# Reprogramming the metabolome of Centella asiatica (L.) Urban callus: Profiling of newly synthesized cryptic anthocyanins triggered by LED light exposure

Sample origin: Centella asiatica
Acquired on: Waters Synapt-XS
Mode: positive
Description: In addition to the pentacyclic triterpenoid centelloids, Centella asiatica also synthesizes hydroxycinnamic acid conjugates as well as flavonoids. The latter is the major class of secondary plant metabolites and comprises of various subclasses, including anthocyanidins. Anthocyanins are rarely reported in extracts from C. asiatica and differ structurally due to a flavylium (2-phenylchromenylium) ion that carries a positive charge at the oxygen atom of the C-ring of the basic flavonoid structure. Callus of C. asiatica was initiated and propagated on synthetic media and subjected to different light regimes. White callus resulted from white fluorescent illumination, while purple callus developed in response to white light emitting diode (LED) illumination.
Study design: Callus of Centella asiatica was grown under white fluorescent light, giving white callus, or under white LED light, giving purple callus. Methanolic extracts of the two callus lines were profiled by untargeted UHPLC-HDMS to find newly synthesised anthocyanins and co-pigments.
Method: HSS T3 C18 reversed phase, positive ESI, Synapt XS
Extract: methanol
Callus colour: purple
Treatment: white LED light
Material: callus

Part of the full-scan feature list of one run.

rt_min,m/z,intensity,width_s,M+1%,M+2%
11.19,489.173,2.7e2,1,-,-
11.20,490.195,4.5e2,1,40,-
11.20,454.258,2.3e2,2,-,-
11.21,171.165,2.9e2,1,-,-
11.22,345.179,3.7e2,2,-,-
11.22,483.171,2.3e2,2,-,-
11.22,615.309,2.2e2,2,-,-
11.22,398.233,4.1e2,2,-,-
11.22,293.230,3.2e2,3,-,-
11.22,285.203,3.0e2,3,-,-
11.23,617.322,2.8e2,5,-,-
11.23,354.311,3.5e2,9,-,-
11.25,489.232,2.6e2,2,-,-
11.25,501.223,2.4e2,2,-,-
11.26,431.222,4.6e2,3,37,-
11.26,426.269,4.1e2,3,36,-
11.26,340.177,2.2e2,2,-,-
11.26,247.186,5.9e2,8,-,-
11.26,426.264,4.4e2,2,-,-
11.26,387.139,4.1e2,2,43,-
11.26,280.117,3.1e2,9,-,-
11.26,174.142,2.8e2,4,-,-
11.26,409.234,2.4e2,2,-,-
11.26,387.135,4.9e2,2,36,-
11.26,503.253,3.4e2,3,-,-
11.26,391.225,2.8e2,3,-,-
11.27,342.129,3.5e2,2,-,-
11.27,597.351,2.7e2,3,-,-
11.27,384.178,2.4e2,3,-,-
11.27,522.236,3.1e2,2,-,-
11.28,503.253,3.4e2,3,-,-
11.28,384.172,2.4e2,2,-,-
11.28,452.284,5.8e2,3,-,-
11.29,429.206,5.6e2,2,-,-
11.30,389.213,2.9e2,1,-,-
11.30,295.121,2.4e2,2,-,-
11.30,434.237,2.2e2,2,-,-
11.30,359.141,4.6e2,2,-,-
11.30,441.209,4.1e2,5,-,-
11.30,365.210,5.8e2,2,33,-
11.30,436.251,5.0e2,3,-,-
11.31,365.213,4.7e2,2,-,-
11.31,293.233,3.7e2,5,-,-
11.32,443.315,2.3e2,2,-,-
11.32,313.130,3.7e2,2,-,-
11.32,599.319,2.9e2,3,-,-
11.32,465.296,2.6e2,2,-,-
11.33,295.119,6.4e2,2,24,-
11.33,224.145,3.9e2,6,-,-
11.33,457.186,2.8e2,3,-,-
11.33,559.336,2.3e2,3,-,-
11.33,457.193,3.5e2,3,22,-
11.33,559.319,3.0e2,3,-,-
11.33,503.231,3.5e2,3,-,-
11.34,503.224,3.5e2,3,-,-
11.34,442.302,3.6e2,3,-,-
11.34,871.525,2.2e2,2,-,-
11.34,171.162,3.3e2,9,-,-
11.34,354.315,3.1e2,4,-,-
11.36,445.195,2.7e2,3,39,-
11.36,465.303,2.4e2,2,35,-
11.37,443.223,6.9e2,3,30,-
11.37,501.236,4.9e2,3,-,-
11.37,401.194,2.8e2,2,-,-
11.38,224.144,4.3e2,4,-,-
11.38,389.208,5.3e2,2,-,-
11.38,293.234,2.6e2,3,-,-
11.38,353.185,2.5e2,2,-,-
11.39,395.126,3.6e2,2,-,-
11.39,371.195,3.4e2,3,-,-
11.39,689.259,2.8e2,2,-,-
11.39,158.109,2.1e2,1,-,-
11.39,200.004,3.7e2,61,-,-
11.41,354.314,2.7e2,2,-,-
11.41,617.319,2.2e2,3,-,-
11.41,457.200,3.0e2,3,-,-
11.41,532.188,3.2e2,2,-,-
11.42,344.197,5.3e2,2,25,-
11.43,317.214,2.2e2,3,-,-
11.43,224.090,2.2e2,1,-,-
11.43,557.330,3.9e2,2,-,-
11.44,303.240,3.6e2,3,-,-
11.44,343.198,3.2e2,2,-,-
11.44,224.148,3.7e2,4,-,-
11.44,285.227,5.5e2,2,-,-
11.44,439.322,3.1e2,3,-,-
11.46,343.146,5.5e2,3,35,-
11.46,553.168,2.5e2,3,-,-
11.46,445.203,2.2e2,3,-,-
11.47,389.153,4.5e2,2,-,-
11.47,443.218,3.6e2,2,-,-
11.47,354.311,3.2e2,4,-,-
11.47,497.171,2.2e2,2,-,-
11.47,533.244,6.8e2,2,30,-
11.47,487.197,3.8e2,3,40,-
11.47,229.159,2.4e2,14,-,-
11.48,401.214,3.1e2,3,-,-
11.48,497.161,2.3e2,3,-,-
11.48,617.183,2.1e2,3,51,-
11.48,187.142,2.5e2,11,-,-
11.49,280.117,3.6e2,18,-,-
11.49,437.259,3.1e2,3,-,-
11.49,456.218,2.3e2,2,-,-
11.49,329.178,3.9e2,3,-,-
11.49,617.201,3.2e2,2,29,-
11.49,579.344,2.3e2,5,-,-
11.49,423.129,2.1e2,2,-,-
11.49,194.132,2.9e2,14,-,-
11.49,533.255,2.6e2,1,-,-
11.50,339.133,5.0e2,3,-,-
11.51,354.303,2.7e2,3,-,-
11.51,293.232,2.6e2,2,-,-
11.51,177.068,5.3e2,3,-,-
11.51,195.080,4.4e2,3,-,-
11.51,387.137,4.3e2,3,-,-
11.51,509.327,2.6e2,3,-,-
11.51,267.215,2.4e2,4,-,-
11.51,555.188,3.7e2,3,-,-
11.51,457.187,2.5e2,6,-,-
11.52,504.374,2.2e2,5,-,-
11.52,466.309,2.1e2,5,-,-
11.52,293.234,2.8e2,3,-,-
11.52,487.352,2.4e2,3,-,-
11.52,457.202,3.0e2,2,-,-
11.52,488.290,2.4e2,4,-,-
11.54,415.188,6.9e2,2,27,8
11.54,410.235,4.0e2,3,-,-
11.54,174.142,2.7e2,2,-,-
11.54,475.201,2.2e2,2,-,-
11.55,295.117,2.6e2,2,-,-
11.55,573.292,2.6e2,2,-,-
11.55,158.973,2.3e2,7,-,-
11.56,224.145,4.0e2,7,-,-
11.57,489.233,3.9e2,3,-,-
11.57,629.382,2.2e2,2,-,-
11.58,481.141,2.7e2,2,-,-
11.58,559.316,2.2e2,2,-,-
11.58,170.109,2.2e2,3,-,-
11.59,357.121,4.8e2,2,-,-
11.59,199.999,2.6e2,2,-,-
11.60,622.261,2.9e2,2,46,-
11.60,443.223,2.6e2,3,-,-
11.60,359.264,2.2e2,4,-,-
11.60,588.227,3.0e2,3,47,-
11.60,339.147,3.9e2,3,-,-
11.61,247.185,7.3e2,27,-,-
11.61,487.288,4.1e2,6,-,-
11.61,424.247,2.2e2,3,-,-
11.62,465.306,5.5e2,3,-,-
11.62,552.298,4.2e2,2,-,-
11.62,501.224,2.2e2,2,-,-
11.62,601.202,2.4e2,2,-,-
11.62,424.258,2.2e2,2,-,-
11.62,401.210,3.6e2,3,-,-
11.63,457.244,3.6e2,3,35,-
11.63,457.235,3.8e2,2,-,-
11.65,379.222,5.6e2,2,-,-
11.65,575.314,2.1e2,3,-,-
11.65,199.192,2.1e2,4,-,-
11.65,379.227,5.2e2,2,-,-
11.65,424.251,3.6e2,3,-,-
11.66,429.203,3.1e2,2,-,-
11.66,441.197,4.2e2,1,-,-
11.66,200.007,3.3e2,2,-,-
11.67,361.154,5.8e2,1,-,-
11.67,187.144,2.5e2,3,-,-
11.67,373.169,2.4e2,3,-,-
11.68,1255.368,3.4e2,3,-,-
11.68,465.301,3.0e2,2,-,-
11.68,553.348,3.0e2,3,-,-
11.68,599.199,2.6e2,3,-,-
11.68,441.137,2.6e2,3,25,-
11.68,589.237,2.4e2,3,37,-
11.68,548.403,3.4e2,3,28,-
11.68,437.142,3.1e2,3,-,-
11.68,1234.358,2.9e2,3,-,-
11.68,640.184,2.8e2,4,26,-
11.68,181.062,2.5e2,3,-,-
11.68,1250.416,2.4e2,3,61,32
11.68,267.215,2.3e2,4,-,-
11.68,163.052,6.2e2,3,-,-
11.68,1233.388,5.8e2,2,67,34
11.68,599.180,3.9e2,2,-,-
11.68,369.114,2.4e2,2,-,-
11.69,1233.417,4.9e2,2,-,-
11.69,287.243,3.1e2,3,-,-
11.69,423.124,5.3e2,3,-,-
11.69,467.320,3.6e2,3,-,-
11.69,489.304,2.5e2,2,-,-
11.70,398.201,6.0e2,2,23,-
11.70,224.146,4.7e2,10,-,-
11.70,552.319,4.5e2,4,-,-
11.70,249.133,4.2e2,3,-,-
11.70,559.311,2.7e2,2,-,-
11.70,455.152,2.5e2,1,-,-
11.70,285.226,2.4e2,3,-,-
11.70,340.108,2.6e2,2,-,-
11.70,293.232,2.4e2,7,-,-
11.70,200.001,2.3e2,3,-,-
11.71,441.207,5.8e2,3,24,-
11.71,436.250,4.4e2,4,-,-
11.71,311.244,3.0e2,3,-,-
11.71,321.100,2.5e2,2,-,-
11.71,441.201,6.5e2,3,-,-
11.71,487.199,2.1e2,3,-,-
11.72,505.205,6.1e2,2,-,-
11.72,325.130,4.5e2,2,27,-
11.72,599.306,2.6e2,7,-,-
11.73,174.138,2.2e2,2,-,-
11.73,553.362,2.6e2,2,41,-
11.73,429.198,2.5e2,2,-,-
11.74,343.194,6.1e2,2,22,-
11.74,552.330,2.4e2,2,-,-
11.74,194.134,2.8e2,10,-,-
11.74,429.216,2.5e2,3,-,-
11.74,295.116,2.4e2,2,-,-
11.74,574.302,2.4e2,1,-,-
11.75,543.194,6.8e2,3,-,-
11.75,527.219,6.6e2,3,-,-
11.75,475.175,4.7e2,3,41,-
11.75,522.263,4.7e2,2,-,-
11.75,235.183,2.8e2,2,-,-
11.76,455.257,6.5e2,3,30,13
11.76,522.254,4.0e2,2,46,-
11.76,479.141,3.7e2,2,-,-
11.76,497.154,3.2e2,2,28,-
11.76,315.171,2.4e2,3,-,-
11.76,290.110,5.4e2,3,-,-
11.76,249.079,5.1e2,2,-,-
11.76,389.146,2.9e2,3,-,-
11.76,522.286,2.3e2,2,30,-
11.76,236.101,2.1e2,3,-,-
11.76,555.183,4.3e2,2,-,-
11.76,555.202,3.7e2,3,-,-
11.77,557.325,4.6e2,2,-,-
11.77,573.204,7.1e2,2,34,-
11.77,591.214,6.3e2,2,-,-
11.77,608.246,5.1e2,2,-,-
11.77,343.142,4.3e2,3,-,-
11.77,325.133,3.8e2,3,-,-
11.77,592.206,2.2e2,2,-,-
11.78,613.199,5.2e2,3,52,-
11.78,325.137,3.5e2,2,-,-
11.78,187.140,3.3e2,7,-,-
11.78,438.268,2.7e2,2,22,-
11.78,325.124,2.7e2,3,-,-
11.78,567.103,2.5e2,3,-,-
11.78,601.328,2.3e2,4,-,-
11.78,562.155,2.4e2,3,-,-
11.78,564.151,2.3e2,2,-,-
11.78,574.303,2.2e2,3,-,-
11.79,280.116,3.2e2,12,-,-
11.79,321.097,5.1e2,3,-,-
11.79,552.310,2.5e2,3,-,-
11.79,443.231,2.3e2,1,-,-
11.80,295.119,2.8e2,3,-,-
11.80,580.375,2.7e2,3,40,-
11.80,398.146,2.2e2,3,-,-
11.80,361.192,2.2e2,2,-,-
11.80,405.113,6.5e2,3,-,-
11.80,313.133,3.0e2,2,-,-
11.80,531.188,3.0e2,3,-,-
11.81,247.183,6.3e2,2,-,-
11.81,391.229,3.7e2,2,-,-
11.82,231.065,3.0e2,2,-,-
11.82,597.388,2.7e2,3,-,-
11.82,592.431,4.2e2,2,-,-
11.82,207.139,4.2e2,4,-,-
11.82,592.439,3.7e2,5,-,-
11.82,575.413,2.2e2,2,-,-
11.83,429.202,2.2e2,3,-,-
11.83,229.159,2.2e2,3,-,-
11.83,249.078,2.5e2,2,-,-
11.83,479.194,2.5e2,1,35,-
11.83,615.315,2.5e2,4,-,-
11.84,501.178,4.8e2,2,40,-
11.84,569.204,2.9e2,3,-,-
11.84,194.134,2.5e2,2,-,-
11.85,547.221,7.3e2,3,33,-
11.85,229.159,2.4e2,4,-,-
11.85,293.232,2.8e2,15,-,-
11.85,187.139,2.1e2,2,-,-
11.85,575.314,5.1e2,3,42,-
11.85,599.301,2.8e2,2,32,-
11.86,575.308,4.8e2,4,45,-
11.86,311.243,2.4e2,3,-,-
11.87,194.136,2.2e2,1,-,-
11.87,200.004,2.8e2,9,-,-
11.88,597.378,2.3e2,3,-,-
11.89,354.312,4.0e2,10,-,-
11.89,171.164,3.7e2,3,-,-
11.90,474.233,7.5e2,3,27,-
11.90,844.306,2.4e2,2,66,-
11.91,255.122,7.3e2,2,-,-
11.91,413.175,4.4e2,3,-,-
11.91,246.579,4.4e2,3,-,-
11.91,432.150,2.8e2,3,-,-
11.91,458.238,2.7e2,1,37,-
11.91,844.820,2.1e2,2,84,-
11.91,213.056,6.6e2,3,-,-
11.91,678.278,4.6e2,2,-,-
11.91,432.158,2.9e2,2,48,-
11.91,709.199,2.6e2,2,41,-
11.91,643.244,4.9e2,2,-,-
11.91,273.082,4.1e2,2,-,-
11.91,643.223,3.5e2,2,37,-
11.91,502.233,3.1e2,3,-,-
11.91,625.226,2.2e2,2,-,-
11.91,683.227,2.2e2,2,-,-
11.92,745.224,6.9e2,2,35,-
11.92,643.234,4.8e2,2,41,-
11.92,727.216,3.9e2,2,40,-
11.92,661.255,3.1e2,2,43,-
11.92,291.148,2.5e2,2,-,-
11.92,453.133,2.3e2,2,-,-
11.92,232.124,2.2e2,3,-,-
11.92,849.344,2.2e2,3,-,-
11.92,340.103,2.2e2,2,-,-
11.92,553.336,5.6e2,4,-,-
11.92,267.096,3.7e2,3,-,-
11.92,452.147,2.8e2,2,-,-
11.92,397.164,2.1e2,3,-,-
11.92,388.215,6.8e2,2,32,-
11.92,501.198,2.2e2,2,-,-
11.93,553.325,7.3e2,2,-,-
11.93,223.114,4.1e2,3,-,-
11.93,293.100,2.6e2,2,-,-
11.93,410.233,3.7e2,5,-,-
11.94,501.178,3.7e2,3,-,-
11.94,177.071,2.3e2,3,-,-
11.94,193.065,5.4e2,3,-,-
11.94,351.113,3.6e2,3,-,-
11.94,636.463,3.2e2,5,-,-
11.94,619.437,2.1e2,3,-,-
11.95,445.183,3.8e2,2,-,-
11.95,641.418,2.9e2,5,41,-
11.95,386.131,2.4e2,3,-,-
11.95,791.337,2.3e2,1,-,-
11.96,389.149,5.1e2,2,-,-
11.96,575.317,3.2e2,5,44,-
11.96,428.172,2.5e2,3,-,-
11.96,370.128,6.0e2,3,-,-
11.97,224.144,3.6e2,5,-,-
11.97,575.308,3.0e2,3,-,-
11.97,280.118,2.4e2,3,-,-
11.98,171.162,4.1e2,11,-,-
11.98,395.169,2.4e2,1,-,-
11.98,487.294,2.3e2,3,-,-
11.99,331.229,6.4e2,3,27,-
12.00,381.293,2.2e2,3,-,-
12.01,343.146,4.3e2,3,-,-
12.01,224.148,3.3e2,3,-,-
12.01,429.269,2.7e2,1,-,-
12.01,599.305,2.3e2,3,-,-
12.02,325.131,4.9e2,4,-,-
12.02,321.100,3.6e2,3,-,-
12.02,352.115,2.7e2,3,-,-
12.02,280.122,2.6e2,1,-,-
12.02,339.115,2.6e2,3,-,-
12.02,599.214,6.8e2,3,43,-
12.02,428.168,3.1e2,2,-,-
12.02,308.090,3.1e2,2,-,-
12.02,187.142,2.8e2,17,-,-
12.02,309.098,5.1e2,2,-,-
12.02,1175.467,3.3e2,2,55,-
12.02,553.322,3.2e2,5,-,-
12.02,1175.439,3.1e2,2,80,42
12.02,517.206,2.8e2,3,-,-
12.03,601.328,2.3e2,4,-,-
12.03,174.145,2.2e2,2,-,-
12.04,249.128,4.4e2,2,-,-
12.04,244.171,3.3e2,2,-,-
12.04,227.146,2.6e2,3,-,-
12.05,430.213,5.5e2,2,-,-
12.05,280.117,2.8e2,2,-,-
12.05,229.159,2.6e2,6,-,-
12.06,207.140,2.2e2,4,-,-
12.07,680.500,3.2e2,3,-,-
12.07,200.004,2.9e2,9,-,-
12.07,280.119,3.3e2,3,-,-
12.07,536.314,2.4e2,2,-,-
12.07,483.261,2.3e2,2,-,-
12.07,501.261,2.2e2,3,-,-
12.08,177.068,2.8e2,5,-,-
12.08,658.176,2.2e2,3,-,-
12.08,501.270,3.1e2,1,-,-
12.08,323.115,2.2e2,2,-,-
12.09,325.130,4.3e2,2,-,-
12.09,599.217,3.3e2,3,32,-
12.10,199.192,2.2e2,9,-,-
12.11,557.326,4.4e2,1,-,-
12.11,503.251,3.3e2,3,-,-
12.11,680.504,3.0e2,2,-,-
12.12,459.218,2.7e2,1,-,-
12.12,224.144,3.9e2,2,-,-
12.12,194.131,2.5e2,5,-,-
12.13,424.250,4.3e2,3,-,-
12.13,232.118,2.8e2,2,-,-
12.13,747.250,6.0e2,3,-,-
12.13,527.278,3.3e2,2,-,-
